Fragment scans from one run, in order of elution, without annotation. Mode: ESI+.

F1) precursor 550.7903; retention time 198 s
Mass  Relative
70.030  127
116.042  48
133.035  69
136.050  248
155.058  149
183.129  195
211.128  61
213.070  181
217.116  170
229.138  41
230.097  999
231.084  140
235.128  193
240.155  52
245.113  138
252.119  138
263.125  91
337.214  397
338.219  92
365.210  278
366.212  77
399.196  101

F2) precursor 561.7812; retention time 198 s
Mass  Relative
70.030  208
86.064  89
116.043  136
120.053  177
136.050  999
137.053  120
155.057  78
183.128  106
197.109  91
211.126  76
215.120  115
217.115  573
218.117  76
229.139  445
230.098  244
231.100  80
235.128  627
244.113  159
245.108  196
263.126  331
264.129  86
326.198  92
337.213  103
360.182  271
361.185  203
430.711  264
431.210  133
461.230  82

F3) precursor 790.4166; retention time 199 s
Mass  Relative
70.029  45
120.053  98
136.050  94
155.058  129
217.116  64
229.138  657
230.141  96
233.113  168
245.113  89
252.120  41
261.109  221
270.132  42
286.164  313
337.213  53
383.221  999
384.225  227
390.173  54
408.185  95
505.242  46
530.294  159
531.298  57
562.265  61
627.351  55
790.415  728

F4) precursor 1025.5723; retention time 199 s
Mass  Relative
169.112  71
197.108  77
244.114  56
245.099  85
342.172  165
344.173  97
441.245  54
455.260  188
472.237  62
486.268  98
554.332  121
555.332  80
583.322  530
584.325  172
585.326  62
653.404  96
654.398  86
682.395  554
683.395  176
781.462  364
782.464  169
783.469  63
827.432  999
828.433  519
829.440  180
830.440  52
926.501  89
1025.572  985

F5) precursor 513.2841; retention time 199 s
Mass  Relative
70.029  374
72.046  137
116.042  345
120.053  168
169.113  122
171.127  321
181.078  102
195.094  102
197.108  124
199.088  159
199.126  111
209.074  96
217.117  210
227.088  240
229.138  216
244.114  105
245.099  984
246.104  129
255.121  180
283.116  999
284.121  137
342.172  347
344.172  132
358.203  129
427.266  165
455.261  424
456.263  121
472.289  170

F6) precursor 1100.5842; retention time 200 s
Mass  Relative
230.098  151
245.110  113
252.119  90
263.124  94
337.213  440
342.174  103
360.184  120
365.210  711
366.213  119
440.244  102
455.260  90
577.301  96
583.326  209
584.323  105
594.324  999
595.315  755
596.316  238
609.340  230
610.342  93
827.434  270
828.434  163
838.450  334
839.444  313
840.438  160
871.478  254
872.480  124
1097.610  109
1100.588  682

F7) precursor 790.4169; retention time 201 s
Mass  Relative
70.030  60
120.053  126
136.050  93
155.058  154
217.116  81
229.138  653
230.141  86
233.112  158
244.114  52
245.113  100
261.109  207
286.164  319
287.168  45
337.213  63
383.222  999
384.224  221
390.174  51
408.185  96
505.241  47
530.295  143
531.298  52
627.352  47
790.416  683

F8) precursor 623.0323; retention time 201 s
Mass  Relative
201.104  41
287.937  41
289.931  79
290.917  42
331.944  101
333.939  40
351.951  81
353.947  53
373.956  46
393.964  208
395.961  42
413.971  138
415.966  139
455.983  179
457.979  64
475.988  230
477.986  366
540.005  999
541.007  89
558.016  336
623.031  963

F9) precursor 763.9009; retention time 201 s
Mass  Relative
147.052  134
217.115  51
227.087  51
244.114  999
245.117  158
263.125  49
337.214  72
360.182  40
365.209  87
609.338  61
656.325  141
657.332  52

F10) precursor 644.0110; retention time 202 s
Mass  Relative
70.029  250
86.064  240
120.052  165
183.129  401
199.087  232
208.054  160
211.126  436
215.122  167
217.114  144
227.085  510
229.102  181
229.139  617
230.097  221
244.114  254
245.098  447
279.156  206
307.155  159
319.203  193
321.144  247
325.167  201
326.197  504
342.175  318
344.172  999
345.175  185
455.258  291
583.325  542
584.326  270
644.008  705

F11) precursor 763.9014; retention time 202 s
Mass  Relative
70.029  40
147.052  150
217.116  52
227.086  47
230.097  43
235.129  41
244.114  999
245.116  175
263.126  53
337.215  93
357.204  41
360.183  44
365.211  96
609.338  59
656.326  132
657.330  56

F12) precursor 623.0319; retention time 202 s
Mass  Relative
289.931  58
290.916  46
329.948  46
331.943  102
351.952  84
353.947  45
373.956  42
393.963  209
413.970  127
415.967  127
455.983  184
457.979  63
475.989  211
477.986  387
540.004  999
541.007  98
558.015  326
623.031  896

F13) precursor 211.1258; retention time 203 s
Mass  Relative
70.030  576
72.009  168
72.045  48
86.063  285
92.988  52
98.029  588
98.989  46
99.062  73
110.039  63
112.000  51
114.063  376
122.995  87
123.064  57
127.061  94
130.976  89
132.980  53
134.996  112
137.045  107
138.102  699
153.041  188
154.050  999
155.131  234
166.100  68
167.040  72
183.129  389
194.097  58
209.114  53
211.127  779

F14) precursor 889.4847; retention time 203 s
Mass  Relative
217.116  90
229.138  270
245.113  105
263.125  80
286.163  106
360.183  78
383.221  999
384.225  215
399.196  56
530.295  53
627.350  351
628.353  140
889.486  213

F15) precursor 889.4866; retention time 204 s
Mass  Relative
217.116  99
229.138  286
245.113  102
263.125  91
286.164  115
360.183  81
383.222  999
384.224  216
399.196  58
530.295  51
627.350  359
628.353  134
889.486  216

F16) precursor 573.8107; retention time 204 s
Mass  Relative
70.030  113
72.045  58
171.127  403
172.131  52
199.125  136
215.121  49
217.117  68
344.173  47
425.204  95
425.705  51
426.211  321
426.712  190
427.215  48
474.740  999
475.241  642
475.742  188

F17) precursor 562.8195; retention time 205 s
Mass  Relative
70.030  252
72.046  197
118.058  214
120.053  235
171.127  814
195.093  135
199.089  630
199.125  345
217.117  232
227.086  837
228.089  121
229.102  292
245.111  379
247.115  120
292.153  195
326.161  217
342.172  534
343.175  149
344.172  999
345.176  217
358.205  194
427.264  277
455.261  732
456.264  223
472.288  376
473.291  147
486.267  185
555.329  245

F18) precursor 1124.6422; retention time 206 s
Mass  Relative
342.172  109
344.172  113
454.225  49
455.261  129
472.236  98
555.329  49
583.324  427
584.326  133
585.328  45
653.402  85
682.394  59
781.464  512
782.467  218
783.469  65
926.503  999
927.506  478
928.507  163
1124.640  515

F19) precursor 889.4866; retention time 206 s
Mass  Relative
217.116  104
229.138  307
245.113  104
263.125  89
286.163  119
360.183  78
383.221  999
384.224  211
399.196  57
530.295  49
627.350  326
628.352  127
889.485  176

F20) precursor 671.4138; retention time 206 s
Mass  Relative
120.053  49
126.029  41
195.093  43
199.125  40
217.116  112
245.113  131
279.158  92
342.173  52
360.182  80
376.215  199
377.219  55
473.272  999
474.275  325
475.279  48

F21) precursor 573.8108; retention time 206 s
Mass  Relative
70.030  256
72.045  75
116.041  85
136.049  65
171.127  529
172.131  76
183.130  64
187.087  50
195.093  57
197.072  104
197.108  56
199.124  205
211.126  67
215.120  94
217.117  111
229.138  279
244.115  53
245.111  64
337.213  53
342.168  54
425.205  97
425.705  99
426.211  328
426.710  199
474.739  999
475.240  692
475.740  236
494.212  50

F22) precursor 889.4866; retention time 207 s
Mass  Relative
155.058  45
217.116  116
229.138  363
230.141  41
235.127  54
245.112  129
263.125  106
286.164  141
360.183  82
383.221  999
384.224  199
399.194  55
530.295  50
627.350  306
628.353  114
889.484  176

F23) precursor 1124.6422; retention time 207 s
Mass  Relative
342.172  123
344.172  138
454.223  42
455.261  138
456.261  46
472.235  103
583.322  458
584.321  152
585.320  53
653.406  94
682.396  66
781.462  518
782.466  225
783.466  84
926.503  999
927.504  579
928.505  179
929.507  52
1124.642  484

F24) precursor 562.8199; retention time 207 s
Mass  Relative
70.030  410
72.046  181
118.058  241
120.053  296
171.128  875
195.094  170
199.088  556
199.125  358
217.116  243
227.086  932
229.102  290
229.138  225
244.114  338
245.113  362
247.117  191
292.152  157
326.161  331
342.172  592
343.174  212
344.172  999
345.176  161
358.205  229
427.265  237
455.262  620
456.264  218
472.289  297
486.267  163
555.326  229

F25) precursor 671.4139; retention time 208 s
Mass  Relative
120.052  64
126.028  40
171.127  49
197.108  43
217.116  103
229.138  41
245.112  130
263.125  42
279.158  79
342.171  51
360.183  97
376.215  210
377.219  58
473.271  999
474.274  305
475.275  50

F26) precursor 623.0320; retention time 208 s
Mass  Relative
70.029  43
169.112  48
197.109  58
212.085  41
229.138  153
269.923  42
289.932  79
291.926  43
329.948  41
331.944  115
351.951  82
353.947  52
373.955  44
393.964  216
395.961  54
413.972  151
415.965  119
455.982  198
457.980  65
475.990  224
477.986  409
540.004  999
541.008  82
558.016  335
623.032  903

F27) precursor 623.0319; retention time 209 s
Mass  Relative
197.110  52
212.084  52
229.138  147
269.924  46
287.936  43
289.931  69
290.916  43
291.926  44
311.937  45
329.948  42
331.945  131
333.940  43
351.951  89
353.946  45
373.958  42
393.964  239
395.961  42
413.971  141
415.967  140
455.983  200
457.979  60
475.990  217
477.986  398
478.981  43
540.004  999
541.007  88
558.016  339
623.032  926

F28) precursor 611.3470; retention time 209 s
Mass  Relative
70.030  107
86.063  94
116.042  113
120.053  60
169.111  122
183.128  43
197.109  155
201.104  107
212.084  48
217.115  46
229.139  80
244.113  44
245.098  999
246.101  130
296.185  186
326.199  48
342.170  115
355.153  64
395.258  68
427.264  47
455.261  143
472.288  61
492.315  54
499.294  53
583.324  200
584.326  71
608.259  43
609.272  53

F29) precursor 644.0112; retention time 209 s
Mass  Relative
70.029  352
116.042  456
120.053  428
127.060  340
136.049  291
155.058  663
169.112  195
183.128  999
197.108  174
199.088  238
211.126  799
229.137  712
230.100  261
233.112  150
244.115  366
245.105  331
326.196  205
342.229  749
349.140  163
360.182  168
389.171  183
417.169  164
462.229  190
532.237  574
533.244  165
583.323  200
641.318  172
644.009  462

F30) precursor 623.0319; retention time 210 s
Mass  Relative
125.965  42
269.923  53
287.935  43
289.930  77
290.915  49
311.937  41
329.949  44
331.944  147
333.940  53
351.950  81
353.947  55
373.955  50
393.963  255
413.970  149
415.966  138
455.983  221
457.979  74
475.989  245
477.985  403
478.982  40
540.004  999
541.006  92
558.015  344
623.031  894

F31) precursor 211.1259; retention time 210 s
Mass  Relative
70.030  564
72.009  160
86.064  520
92.987  100
98.029  604
98.946  80
109.047  51
111.998  104
114.062  293
122.997  97
125.041  53
127.059  134
130.974  123
134.971  51
135.000  70
137.044  87
138.102  627
148.987  75
150.030  51
153.041  178
154.050  999
155.056  91
155.132  148
158.007  52
166.102  124
183.128  365
194.102  60
211.126  905

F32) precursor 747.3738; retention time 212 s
Mass  Relative
70.030  115
86.064  84
116.042  78
136.049  43
183.128  57
211.126  80
229.139  46
233.113  999
234.115  163
261.110  458
262.113  77
279.122  104
372.184  113
376.179  256
377.182  73
469.241  134
470.245  49
604.313  43

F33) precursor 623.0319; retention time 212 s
Mass  Relative
125.964  41
289.931  69
290.914  45
291.927  45
329.950  43
331.944  130
351.951  88
353.947  48
373.957  46
393.963  247
413.971  155
415.966  146
455.983  212
457.979  66
475.990  211
477.986  406
478.980  46
540.004  999
541.006  100
558.015  316
623.031  929

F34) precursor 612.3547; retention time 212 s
Mass  Relative
70.030  213
86.064  133
116.042  129
169.110  132
171.128  699
197.108  216
199.088  365
199.125  999
200.127  134
215.121  147
217.116  198
227.087  558
229.102  208
229.138  247
230.099  179
245.103  406
298.200  174
326.160  132
342.171  300
344.173  945
345.176  254
427.262  160
455.261  459
472.292  223
486.270  138
555.327  165
583.322  635
584.325  267

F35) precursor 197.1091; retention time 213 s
Mass  Relative
70.030  395
72.045  147
92.987  50
98.029  355
98.943  55
100.044  91
110.030  57
121.052  50
124.085  783
124.993  117
126.013  42
126.052  69
127.056  53
132.932  82
136.996  46
137.044  92
141.113  178
152.083  54
153.041  212
154.049  999
155.055  61
169.077  55
169.112  330
180.083  47
197.110  472

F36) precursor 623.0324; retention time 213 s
Mass  Relative
269.923  41
287.935  44
289.931  73
290.914  43
291.926  44
331.944  128
351.952  100
353.946  52
373.956  43
393.963  229
413.971  171
415.966  144
455.983  200
457.979  68
475.990  229
477.986  397
540.004  999
541.006  100
558.016  314
623.031  946

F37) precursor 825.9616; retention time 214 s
Mass  Relative
70.029  106
86.064  106
169.111  120
197.110  126
199.088  94
211.126  126
227.085  284
229.100  108
229.137  154
230.096  173
244.115  463
245.100  163
296.187  127
326.196  149
331.150  130
342.171  82
344.172  999
345.173  179
397.236  83
455.265  88
583.322  388
584.322  145
608.345  85
626.349  128
707.410  238
708.408  123
725.422  328
726.421  174

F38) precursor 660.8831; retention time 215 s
Mass  Relative
70.029  107
86.063  59
169.111  137
197.109  296
199.089  296
227.086  579
228.089  93
229.101  185
229.138  64
230.101  57
245.104  115
247.112  123
295.176  70
296.185  402
297.188  84
326.159  57
342.172  142
344.172  999
345.176  159
367.262  67
395.258  162
427.265  62
455.259  166
472.286  76
492.316  89
555.328  62
583.322  342
584.325  148

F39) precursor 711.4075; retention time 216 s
Mass  Relative
70.029  281
120.052  112
155.058  177
183.130  285
197.107  176
199.090  205
200.121  427
211.127  264
212.089  136
215.121  171
227.086  418
228.089  120
228.117  142
229.101  160
229.138  870
230.095  195
244.114  302
245.101  228
326.198  332
342.169  124
344.173  999
345.171  209
383.220  272
397.243  146
455.261  269
496.310  301
583.319  323
584.323  202

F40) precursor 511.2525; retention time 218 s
Mass  Relative
130.038  132
227.101  999
228.104  169
229.138  86
255.098  816
256.102  168
283.095  184
284.098  50

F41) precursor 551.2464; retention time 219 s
Mass  Relative
70.029  32
136.051  31
227.102  95
229.138  85
251.122  253
252.125  46
255.099  136
256.102  37
279.095  32
283.095  41
295.093  54
305.079  171
306.078  35
307.095  41
323.089  270
324.093  37
341.101  105
364.195  43
376.157  32
420.148  386
421.152  110
438.157  675
439.161  173
505.239  141
506.244  77
533.234  529
534.235  173
551.246  999

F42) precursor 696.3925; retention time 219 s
Mass  Relative
116.042  79
136.050  77
183.092  75
183.129  139
200.120  300
201.108  89
211.125  82
215.121  113
217.116  69
227.090  87
229.136  202
230.096  91
245.098  999
246.102  123
255.101  92
314.168  70
326.196  100
342.173  180
344.174  98
427.267  80
455.261  207
456.260  69
472.288  71
551.247  100
555.331  85
583.323  448
584.321  139
638.351  176

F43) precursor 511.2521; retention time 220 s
Mass  Relative
70.030  57
130.038  142
227.101  999
228.104  161
229.138  85
255.098  751
256.101  161
268.059  46
283.095  179

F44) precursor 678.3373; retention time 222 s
Mass  Relative
70.029  43
116.042  81
183.128  463
184.133  74
211.126  463
212.129  68
229.138  100
258.047  190
325.130  999
326.133  190
326.197  211
327.200  48
353.127  505
354.130  141
450.183  99

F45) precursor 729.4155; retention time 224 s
Mass  Relative
70.029  101
120.052  153
197.108  113
199.088  298
200.120  536
201.107  134
211.128  122
227.087  436
228.116  199
229.101  193
229.139  173
245.102  126
308.185  106
326.199  119
342.172  168
344.171  999
345.174  171
368.197  96
377.010  117
455.259  223
456.258  124
472.282  108
583.323  678
584.328  305
585.328  107
622.029  224
638.354  151
682.393  103

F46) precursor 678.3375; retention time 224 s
Mass  Relative
70.029  87
116.043  96
183.128  510
184.131  82
211.126  386
212.129  44
229.137  123
240.037  54
258.048  210
325.131  999
326.135  200
326.197  168
327.200  48
353.127  469
354.129  130
450.182  121
563.270  43

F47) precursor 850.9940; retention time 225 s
Mass  Relative
70.029  90
86.063  217
169.111  557
183.129  203
197.109  110
211.127  286
231.154  521
232.159  99
324.217  123
338.126  373
339.131  74
409.202  441
410.204  110
437.197  999
438.200  237
441.301  455
442.307  125
517.808  86
522.289  94
550.284  416
551.287  148
607.308  192
608.314  75
615.868  72
630.842  85
631.345  85
644.012  78
736.413  77

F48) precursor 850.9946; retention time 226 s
Mass  Relative
70.029  139
86.064  233
169.112  487
183.129  354
197.109  111
211.126  380
231.154  684
232.157  94
324.217  212
338.125  381
339.129  107
367.224  79
409.203  549
410.206  135
437.199  999
438.202  236
441.302  465
442.306  141
522.290  79
550.284  410
551.287  144
607.308  188
630.840  93
631.344  85
644.015  110
679.364  102
711.402  92
736.410  76

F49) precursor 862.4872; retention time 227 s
Mass  Relative
70.030  28
86.065  35
120.053  23
169.112  38
197.105  20
211.127  37
226.102  23
227.088  20
229.138  58
231.153  35
338.127  25
344.173  31
376.214  21
409.203  31
437.193  36
463.286  27
473.273  276
474.273  97
572.347  20
639.362  20
741.954  36
742.444  29
746.904  20
803.441  30
812.447  53
812.945  30
813.455  21
862.486  999

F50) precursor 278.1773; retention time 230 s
Mass  Relative
84.048  70
91.022  459
103.024  63
105.040  593
106.044  47
115.026  144
117.042  662
118.045  50
129.043  222
141.045  100
155.062  371
178.057  307
179.064  370
180.068  52
190.058  74
191.066  999
192.071  243
193.081  161
203.067  303
204.074  319
205.082  554
206.086  74
217.084  115
218.091  693
219.095  111
233.116  754
234.120  96
278.177  367

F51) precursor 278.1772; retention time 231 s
Mass  Relative
84.047  71
91.022  548
105.040  678
106.044  59
115.026  127
117.041  707
118.045  63
129.043  248
141.044  104
153.047  53
155.062  457
156.065  57
178.057  301
179.064  372
190.058  66
191.065  999
192.071  255
193.081  165
203.067  363
204.074  390
205.082  556
206.087  88
217.083  146
218.091  713
219.095  107
233.116  674
234.120  97
278.177  302

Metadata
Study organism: Skin microbe isolates
Mass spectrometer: impact HD
Setting: human skin isolate
Extract: SPE HLB, 100% MeOH elution
Medium: TSB
Material: culture extract of skin isolate
Data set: Human Skin Microbiome Isolates
